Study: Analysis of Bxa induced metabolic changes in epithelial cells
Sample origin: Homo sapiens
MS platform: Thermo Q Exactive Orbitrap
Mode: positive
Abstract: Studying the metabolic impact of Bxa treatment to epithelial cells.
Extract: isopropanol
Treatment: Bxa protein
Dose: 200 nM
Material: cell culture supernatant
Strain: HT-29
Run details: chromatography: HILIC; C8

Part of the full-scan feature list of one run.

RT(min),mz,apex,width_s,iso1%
8.11,695.194,2.1e5,2,18
8.11,375.066,2.1e5,2,11
8.11,535.130,1.9e5,2,12
8.11,443.117,1.8e5,2,-
8.11,619.156,1.3e5,2,17
8.11,527.645,9.4e4,2,-
8.11,703.181,6.1e4,2,60
8.11,627.143,5.7e4,2,21
8.11,535.632,5.2e4,2,45
8.11,451.104,4.8e4,2,-
8.11,619.657,4.3e4,2,51
8.11,443.619,4.1e4,2,-
8.11,391.040,4.0e4,2,-
8.11,787.206,3.4e4,2,-
8.11,543.619,2.1e4,2,-
8.11,627.644,2.0e4,2,59
8.12,711.168,8.0e4,2,28
8.12,695.696,3.4e4,2,115
8.12,779.220,3.2e4,2,21
8.12,559.091,2.8e4,2,-
8.12,457.069,2.3e4,6,-
8.12,202.069,2.0e4,9,-
8.12,203.114,7.2e4,3,10
8.12,76.076,5.1e4,3,-
8.12,516.152,3.5e4,3,-
8.13,168.006,5.7e4,8,-
8.15,483.179,2.2e4,5,-
8.16,293.146,5.8e4,4,14
8.17,85.028,2.8e4,4,-
8.17,173.452,2.5e4,2,-
8.17,131.047,9.0e4,4,-
8.17,173.453,2.6e4,7,-
8.17,80.049,2.5e4,4,-
8.18,102.055,1.2e5,4,5
8.18,477.162,4.4e4,4,-
8.18,171.062,3.1e4,7,-
8.18,219.134,4.4e4,3,-
8.18,129.066,3.8e4,4,-
8.18,146.523,2.5e4,2,-
8.18,147.632,2.5e4,3,-
8.18,129.590,2.1e4,3,-
8.19,152.051,5.3e4,8,-
8.19,169.063,3.1e4,5,-
8.19,331.093,3.1e4,6,-
8.19,169.064,2.5e4,5,-
8.20,315.128,2.1e5,9,12
8.20,187.030,1.4e5,9,-
8.20,169.055,5.2e4,2,-
8.20,170.055,4.2e4,8,-
8.20,169.062,4.2e4,7,-
8.21,124.087,1.5e5,3,-
8.21,505.161,7.2e4,10,-
8.21,70.065,2.2e5,1,-
8.22,101.071,1.8e5,2,-
8.23,122.081,1.1e5,7,-
8.23,516.152,4.0e4,6,-
8.23,217.130,2.2e4,4,-
8.24,144.102,2.5e4,7,-
8.24,160.034,3.5e4,3,-
8.25,122.081,1.4e5,1,-
8.25,74.096,6.3e4,3,-
8.25,503.097,2.7e4,12,38
8.25,544.120,2.0e4,6,-
8.26,130.086,4.4e4,4,-
8.26,696.197,3.6e4,8,17
8.26,451.104,3.0e4,6,40
8.26,202.069,2.4e4,6,-
8.26,647.102,2.4e4,7,16
8.27,399.251,2.2e4,7,-
8.27,535.130,1.0e5,6,42
8.27,479.051,3.0e4,10,14
8.27,175.119,2.3e4,8,-
8.28,527.645,7.1e4,7,9
8.28,443.619,3.8e4,7,-
8.28,310.999,2.2e4,8,-
8.28,779.721,2.2e4,10,-
8.28,611.169,1.4e5,7,45
8.28,528.146,7.8e4,8,-
8.28,259.028,3.8e4,7,-
8.29,152.071,8.4e4,7,6
8.29,248.164,5.6e4,7,14
8.29,146.980,2.9e4,8,-
8.29,250.178,2.1e4,6,-
8.29,228.196,2.3e4,7,-
8.30,196.170,1.9e5,17,-
8.30,240.121,2.9e4,3,-
8.30,202.078,2.6e4,10,-
8.30,346.010,2.2e4,13,-
8.31,74.096,8.2e4,4,-
8.31,276.144,6.4e4,4,12
8.31,427.079,3.8e4,6,-
8.31,595.130,2.1e4,5,-
8.31,86.096,8.6e4,2,-
8.32,327.015,2.7e4,7,-
8.33,268.052,2.8e4,3,-
8.37,105.104,9.9e4,4,-
8.37,207.207,3.8e4,3,13
8.37,490.161,2.3e4,4,-
8.38,243.184,4.0e4,3,-
8.38,160.133,1.5e5,2,8
8.38,90.055,1.0e5,2,-
8.40,322.110,4.0e4,4,-
8.40,453.180,4.9e4,3,18
8.40,438.180,3.3e4,2,-
8.40,547.267,3.3e4,2,-
8.41,416.198,2.0e5,2,11
8.41,90.055,1.5e5,3,-
8.41,133.074,5.2e4,3,-
8.41,176.041,3.7e4,3,-
8.41,307.110,3.6e4,2,-
8.41,524.217,9.7e4,2,15
8.41,152.022,3.7e4,3,-
8.41,561.198,3.0e4,1,-
8.41,160.097,2.9e4,4,-
8.42,393.147,1.3e5,2,12
8.42,430.129,4.5e4,2,-
8.42,202.078,2.3e4,5,-
8.42,409.121,2.2e4,1,-
8.42,201.087,1.9e5,1,-
8.42,566.701,7.4e4,1,-
8.42,632.236,7.4e4,1,-
8.42,669.217,3.0e4,1,-
8.42,585.192,2.8e4,1,-
8.42,408.147,2.7e4,2,-
8.42,330.065,2.4e4,2,-
8.42,531.182,2.0e4,1,-
8.43,371.165,1.7e5,2,11
8.43,740.254,1.4e5,1,30
8.43,620.710,1.3e5,1,47
8.43,517.140,8.4e4,2,15
8.43,278.052,7.7e4,3,-
8.43,628.697,5.5e4,1,51
8.43,748.241,4.6e4,1,-
8.43,501.668,4.3e4,1,-
8.43,740.755,4.1e4,1,104
8.43,509.153,3.2e4,1,-
8.43,609.719,2.8e4,1,53
8.43,756.228,2.2e4,1,-
8.44,200.103,1.3e5,1,-
8.44,349.183,6.7e4,2,11
8.44,132.080,2.6e4,4,-
8.45,219.111,2.1e5,2,6
8.46,355.012,3.8e4,3,-
8.46,258.074,3.7e4,6,-
8.46,176.103,1.8e5,2,-
8.46,256.061,5.0e4,5,-
8.46,101.071,2.2e4,4,-
8.47,190.119,3.2e4,3,-
8.47,240.103,1.3e5,3,-
8.47,217.115,4.5e4,2,-
8.47,364.183,4.2e4,4,-
8.47,173.453,3.8e4,3,-
8.47,129.066,2.6e4,4,-
8.48,84.044,2.1e5,4,5
8.48,183.076,1.4e5,3,15
8.48,242.100,1.0e5,6,13
8.48,708.246,1.0e5,3,31
8.48,256.078,5.1e4,5,-
8.48,173.092,4.5e4,4,-
8.48,173.454,3.9e4,4,-
8.48,493.135,3.5e4,4,-
8.48,108.804,2.1e4,3,-
8.48,108.806,2.1e4,2,-
8.48,294.155,2.0e4,15,-
8.48,473.167,3.1e4,3,-
8.48,166.050,3.0e4,3,-
8.48,172.108,2.4e4,4,-
8.49,159.076,1.6e5,4,6
8.49,315.060,1.1e5,5,10
8.49,189.123,5.2e4,3,-
8.49,89.071,4.5e4,4,-
8.49,274.033,4.2e4,5,-
8.49,354.627,3.9e4,4,40
8.49,246.073,3.2e4,2,-
8.49,302.066,3.0e4,5,-
8.49,155.081,2.0e4,4,-
8.49,491.140,9.1e4,4,13
8.49,393.210,4.0e4,3,-
8.49,696.290,2.3e4,5,-
8.49,355.624,2.0e4,3,-
8.50,337.042,2.2e4,8,-
8.50,241.093,2.0e5,5,-
8.50,473.176,1.1e5,5,19
8.50,730.228,3.5e4,4,30
8.51,146.081,1.1e5,4,6
8.51,257.067,6.9e4,5,-
8.51,148.097,6.0e4,8,-
8.51,132.102,1.8e5,11,-
8.51,175.108,1.4e5,5,7
8.51,495.158,1.1e5,6,16
8.51,415.192,4.5e4,3,-
8.51,170.092,3.3e4,4,-
8.51,718.272,3.1e4,3,26
8.51,414.196,2.7e4,2,-
8.51,513.122,2.6e4,4,-
8.52,198.085,6.7e4,4,-
8.53,197.090,1.0e5,2,7
8.53,278.052,8.9e4,5,-
8.53,609.719,4.8e4,2,-
8.53,617.702,3.9e4,1,47
8.53,737.247,3.6e4,1,-
8.53,756.228,2.6e4,3,30
8.53,213.064,2.4e4,3,-
8.53,498.158,2.0e4,2,-
8.53,740.254,2.1e5,2,27
8.53,517.140,9.4e4,3,18
8.53,740.756,8.0e4,2,72
8.53,628.697,7.9e4,2,59
8.53,509.153,6.1e4,2,44
8.53,748.241,5.0e4,1,75
8.54,501.668,9.7e4,2,-
8.54,381.622,5.2e4,2,29
8.54,330.065,3.3e4,6,-
8.55,123.080,6.5e4,6,-
8.55,171.084,6.1e4,4,-
8.55,136.048,2.8e4,6,-
8.55,430.129,2.8e4,4,-
8.55,163.123,2.6e4,4,-
8.55,122.081,1.3e5,11,4
8.55,186.981,8.4e4,3,-
8.55,86.096,8.2e4,5,-
8.55,137.071,6.7e4,8,-
8.55,154.059,3.9e4,6,-
8.57,171.084,6.3e4,11,-
8.57,72.081,4.9e4,15,-
8.57,191.040,4.7e4,10,-
8.58,186.981,1.0e5,2,-
8.58,74.096,9.1e4,5,6
8.58,216.063,3.7e4,3,-
8.58,298.101,2.4e4,5,-
8.58,144.982,7.2e4,34,-
8.58,228.098,5.7e4,4,9
8.58,140.068,2.8e4,11,-
8.59,276.119,1.4e5,5,11
8.59,143.959,1.2e5,6,-
8.59,158.027,1.0e5,11,-
8.59,141.983,7.1e4,5,6
8.59,226.951,2.4e4,10,-
8.60,152.071,7.1e4,15,-
8.60,102.128,3.8e4,35,-
8.60,526.432,2.3e4,32,-
8.61,186.981,1.1e5,1,6
8.61,316.321,1.1e5,36,-
8.61,74.096,9.4e4,29,-
8.61,434.189,3.5e4,5,-
8.61,123.080,8.0e4,18,-
8.61,250.178,3.9e4,11,-
8.61,116.972,3.5e4,12,-
8.61,146.980,3.4e4,33,-
8.61,353.011,3.2e4,3,-
8.62,161.970,9.9e4,11,-
8.62,371.000,8.7e4,3,10
8.62,242.077,5.3e4,5,10
8.62,228.196,3.5e4,13,-
8.62,142.991,3.8e4,11,-
8.62,317.325,2.4e4,34,-
8.62,438.379,2.2e4,33,-
8.63,122.081,1.4e5,28,-
8.63,140.996,9.9e4,11,-
8.63,353.117,3.4e4,15,-
8.63,262.180,3.4e4,34,-
8.63,141.983,7.7e4,6,-
8.63,163.965,4.1e4,11,-
8.64,143.959,1.4e5,6,-
8.64,163.133,1.2e5,27,-
8.64,145.954,5.7e4,11,-
8.64,399.251,2.8e4,15,-
8.65,139.988,2.0e5,11,-
8.65,347.156,1.4e5,5,16
8.65,104.071,1.4e5,2,-
8.65,306.895,2.3e4,9,-
8.65,369.138,2.1e4,4,-
8.67,86.096,9.6e4,7,-
8.67,226.105,6.8e4,3,11
8.67,144.102,5.2e4,5,-
8.69,168.099,2.6e4,3,-
8.69,296.046,3.1e4,11,-
8.70,128.019,2.0e5,1,-
8.70,83.060,4.0e4,3,-
8.70,248.149,2.1e4,3,-
8.71,153.033,1.5e5,1,-
8.71,262.165,3.8e4,4,13
8.71,223.989,1.4e5,1,-
8.73,257.939,8.9e4,6,11
8.73,130.086,1.6e5,4,7
8.73,318.938,3.8e4,11,-
8.74,286.089,5.5e4,8,-
8.74,251.951,4.0e4,8,-
8.74,354.064,2.1e4,6,25
8.74,291.977,6.3e4,8,22
8.74,159.560,2.0e4,6,-
8.75,82.014,1.5e5,7,11
8.75,100.024,1.3e5,4,13
8.75,146.030,1.3e5,8,11
8.75,364.931,8.1e4,7,38
8.75,82.537,8.0e4,7,-
8.75,323.091,5.7e4,8,-
8.75,215.051,5.1e4,10,13
8.75,410.924,4.8e4,4,-
8.75,423.955,3.9e4,4,-
8.75,244.998,3.4e4,5,26
8.75,125.038,2.5e4,7,-
8.75,412.921,2.2e4,4,45
8.75,216.000,2.1e4,9,-
8.75,310.976,2.0e4,5,-
8.75,123.040,2.0e5,8,-
8.75,250.950,1.8e5,7,-
8.75,73.532,1.4e5,6,-
8.75,286.959,8.0e4,5,-
8.75,314.954,7.7e4,4,32
8.75,355.980,4.9e4,5,37
8.75,239.016,3.4e4,9,-
8.75,311.971,2.7e4,6,35
8.75,424.956,2.1e4,5,-
8.75,152.032,2.0e4,8,-
8.75,74.530,2.0e4,5,-
8.75,498.907,2.0e4,4,-
8.76,268.961,1.1e5,8,24
8.76,252.948,5.5e4,6,14
8.76,268.948,4.8e4,4,-
8.76,382.929,4.8e4,4,-
8.76,287.960,3.1e4,4,-
8.76,332.964,2.9e4,5,30
8.76,142.035,2.8e4,7,-
8.76,200.973,2.7e4,6,22
8.76,400.939,2.5e4,4,-
8.76,496.909,2.5e4,4,-
8.76,245.995,2.4e4,5,-
8.76,218.984,2.3e4,5,-
8.76,383.930,2.3e4,4,-
8.76,411.925,2.2e4,4,-
8.76,269.949,2.1e4,4,-
8.76,341.965,2.1e4,4,-
8.76,425.953,2.0e4,4,-
8.77,224.990,2.0e5,5,9
8.77,309.975,5.0e4,5,-
8.77,382.941,3.3e4,7,-
8.77,384.926,3.2e4,4,38
8.77,288.956,3.0e4,5,28
8.77,182.963,2.1e4,5,-
8.77,169.046,8.4e4,8,-
8.78,124.041,2.2e4,8,-
8.78,147.076,1.0e5,1,-
8.80,158.118,3.4e4,25,-
8.80,162.112,7.4e4,2,-
8.81,166.053,8.4e4,7,-
8.83,147.076,1.1e5,15,-
8.84,248.149,3.0e4,4,-
8.85,130.050,9.1e4,13,-
8.85,148.133,3.2e4,3,-
8.85,391.285,2.9e4,34,-
8.88,454.110,7.0e4,23,-
8.88,197.173,3.1e4,36,-
8.89,410.121,2.0e5,5,18
8.89,129.020,1.1e5,1,-
8.90,353.947,2.4e4,7,-
8.90,167.013,2.0e5,2,-
8.91,380.908,2.1e4,4,26
8.92,163.110,2.2e4,6,-
8.92,266.928,8.7e4,10,13
8.92,257.977,4.2e4,10,-
8.93,302.135,3.1e4,5,19
8.93,334.915,2.8e4,10,-
8.94,240.967,3.1e4,9,18
8.96,216.951,5.3e4,10,15
8.96,198.940,2.4e4,9,-
8.97,369.925,2.4e4,9,-
8.97,328.898,2.4e4,9,-
8.98,152.947,9.8e4,6,-
8.98,138.055,1.1e5,3,7
8.98,396.886,2.9e4,10,19
8.99,81.520,6.2e4,6,-
8.99,296.046,4.7e4,13,-
8.99,70.013,2.6e4,11,-
8.99,90.526,2.5e4,5,-
8.99,362.886,2.4e4,7,-
8.99,346.909,2.0e4,9,-
9.00,102.970,2.9e4,9,-
9.00,214.918,2.1e5,15,-
9.00,129.979,4.6e4,11,-
9.01,126.990,7.0e4,19,-
9.01,412.863,3.7e4,8,-
9.01,97.991,2.9e4,10,-
9.01,330.301,2.7e4,33,-
9.01,298.042,2.5e4,19,-
9.01,232.928,1.6e5,8,-
9.01,100.112,2.0e4,31,-
9.02,86.096,7.4e4,10,6
9.02,385.902,2.8e4,8,-
9.02,256.948,2.1e4,9,-
9.02,282.905,1.6e5,18,5
9.02,344.876,4.9e4,13,-
9.02,474.834,2.8e4,7,-
9.03,245.150,9.5e4,4,13
9.03,168.016,2.1e4,10,-
9.04,189.135,7.9e4,3,7
9.05,132.102,1.5e5,3,-
9.08,235.165,1.6e5,3,9
9.08,156.042,1.5e5,5,5
9.09,202.039,5.9e4,5,-
